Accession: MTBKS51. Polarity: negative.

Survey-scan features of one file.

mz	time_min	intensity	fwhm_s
981.200	0.96	1.4e2	2
622.149	0.96	1.3e2	2
713.231	0.96	1.3e2	2
913.261	0.96	1.1e2	3
640.086	0.96	9.8e1	4
113.031	0.96	9.5e1	2
723.142	0.96	8.5e1	3
535.036	0.96	5.7e1	12
733.189	0.96	5.2e1	3
161.044	0.96	5.0e1	3
101.022	0.96	4.4e1	3
503.158	0.96	9.1e2	3
540.047	0.96	1.8e2	4
224.068	0.96	8.3e1	3
146.045	0.96	5.8e1	4
280.035	0.96	5.3e1	4
477.028	0.96	4.4e1	6
337.075	0.97	2.3e2	4
337.078	0.98	1.7e2	3
133.013	1.01	2.7e2	9
436.041	1.01	1.6e2	13
115.002	1.01	1.5e2	11
566.045	1.01	8.8e1	5
601.120	1.09	1.1e2	5
503.159	1.11	2.4e2	6
566.044	1.12	5.9e1	8
137.009	1.25	4.8e1	27
643.177	1.29	1.0e2	3
346.059	1.29	4.8e1	3
816.044	1.33	6.9e1	6
337.076	1.34	1.3e2	6
817.035	1.34	7.1e1	7
337.079	1.35	1.2e2	5
128.035	1.41	5.8e1	7
344.031	1.42	1.1e2	8
143.047	1.42	5.8e1	8
457.966	1.43	5.3e1	4
306.074	1.44	5.1e2	8
358.988	1.44	1.7e2	5
359.994	1.44	1.4e2	5
666.073	1.44	1.1e2	6
143.045	1.44	6.1e1	5
272.088	1.45	1.6e2	5
210.087	1.45	5.2e1	7
308.074	1.45	5.0e1	6
733.075	1.46	1.1e2	8
254.078	1.46	9.2e1	7
748.037	1.48	1.1e2	6
486.954	1.50	6.3e1	5
392.034	1.50	5.5e1	5
1084.166	1.51	3.4e2	6
1056.150	1.51	5.9e1	5
1054.154	1.52	1.4e2	4
815.034	1.53	5.2e2	17
540.050	1.53	2.0e2	7
1051.140	1.53	1.2e2	6
540.056	1.54	2.0e2	7
801.020	1.54	1.1e2	3
1051.153	1.54	1.1e2	6
274.989	1.54	9.1e1	5
786.022	1.54	8.0e1	4
1220.036	1.55	1.1e2	3
801.999	1.55	5.8e1	5
1189.050	1.55	5.4e1	4
750.032	1.55	4.8e1	6
799.992	1.56	1.8e2	6
632.978	1.56	5.9e1	4
111.008	1.56	4.6e1	7
436.041	1.61	3.4e2	7
345.911	1.61	7.7e1	7
785.025	1.62	3.5e2	14
1160.025	1.62	5.3e1	3
787.019	1.62	1.2e2	10
755.017	1.62	1.1e2	10
486.954	1.63	5.4e1	6
779.072	1.64	4.3e1	11
769.052	1.66	8.2e1	14
771.031	1.67	9.3e1	13
248.847	1.67	5.5e1	12
720.020	1.67	4.8e1	6
360.022	1.67	6.8e2	14
787.025	1.67	1.2e2	5
786.031	1.67	1.0e2	13
247.838	1.67	4.7e1	8
358.006	1.68	2.6e3	12
361.031	1.68	1.1e2	13
290.985	1.68	4.4e1	7
359.027	1.69	8.3e2	14
799.985	1.69	2.5e2	10
771.020	1.69	7.6e1	8
135.972	1.69	6.1e1	6
1189.033	1.70	1.2e2	8
274.991	1.70	1.1e2	10
801.998	1.70	8.5e1	3
392.034	1.70	8.3e1	16
770.001	1.70	5.7e1	4
526.949	1.70	5.1e1	4
1190.039	1.71	1.8e2	9
747.067	1.71	9.9e1	14
778.085	1.71	6.6e1	8
